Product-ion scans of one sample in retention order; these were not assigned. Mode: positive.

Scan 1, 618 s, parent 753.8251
413.269 15
709.380 48
709.502 100
710.388 23
710.504 38
711.383 30
751.533 17

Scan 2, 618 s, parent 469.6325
135.053 5
140.141 5
204.103 5
243.213 7
247.063 5
331.164 5
360.328 8
378.371 6
414.237 5
451.415 14
452.417 6
466.535 100
467.293 8
467.537 55

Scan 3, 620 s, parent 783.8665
206.209 16
226.951 51
294.934 27
313.173 17
313.273 17
361.338 16
442.310 17
497.312 100
583.348 22
645.490 21
681.423 30
781.478 31
781.589 35
781.667 16

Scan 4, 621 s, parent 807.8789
301.089 38
314.274 25
497.311 77
551.283 30
569.326 98
638.396 65
678.424 34
707.434 24
719.432 100
720.436 89
721.439 24
789.520 42
790.507 36
805.503 40

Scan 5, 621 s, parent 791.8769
109.101 26
229.139 29
239.236 25
313.275 54
372.160 26
376.267 25
455.315 26
497.308 81
498.310 47
517.269 27
535.284 32
745.845 27
788.508 41
789.503 100

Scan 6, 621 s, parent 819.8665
91.037 11
149.131 26
159.123 12
185.043 11
203.052 16
333.238 21
362.919 11
453.347 13
517.275 100
518.282 20
543.296 45
673.299 13
816.538 17
816.662 12

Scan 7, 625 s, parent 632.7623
226.950 100
308.256 25
362.925 57
404.312 24
430.914 23
464.332 84
465.340 27
568.441 35
602.473 67
603.473 28
604.497 28
629.404 23
629.462 30
630.461 37

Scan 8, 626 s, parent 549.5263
121.101 33
294.108 36
298.346 61
337.334 35
431.207 35
436.245 42
447.206 43
462.339 33
506.269 32
515.347 33
517.319 34
521.287 100
526.255 32
547.422 50

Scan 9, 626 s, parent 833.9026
226.951 63
362.919 89
373.109 60
430.920 100
527.283 56
541.307 55
566.883 55
569.325 80
615.441 54
659.392 55
702.875 50
765.525 51
831.508 67
831.595 91

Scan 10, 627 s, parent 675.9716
151.146 7
158.961 11
322.321 8
338.341 100
339.343 36
419.243 8
527.217 8
640.439 9
642.268 12
672.525 8
673.301 10
673.493 8
673.579 7
674.466 8

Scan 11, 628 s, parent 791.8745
117.073 7
313.274 10
315.192 7
430.922 7
497.309 27
498.323 8
533.268 10
534.271 8
535.288 8
577.488 7
627.342 7
788.506 9
789.511 100
789.613 14

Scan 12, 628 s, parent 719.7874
122.070 48
226.956 46
243.940 45
409.207 45
430.926 66
517.264 47
555.410 46
579.407 45
583.879 48
620.394 45
635.372 43
649.625 44
654.482 77
717.476 100

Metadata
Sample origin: Cyanobacteria
MS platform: maXis
Preparation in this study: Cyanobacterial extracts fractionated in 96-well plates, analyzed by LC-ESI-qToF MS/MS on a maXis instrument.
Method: LC-ESI-qToF MS/MS, maXis
Title: Cyanobacteria
Repository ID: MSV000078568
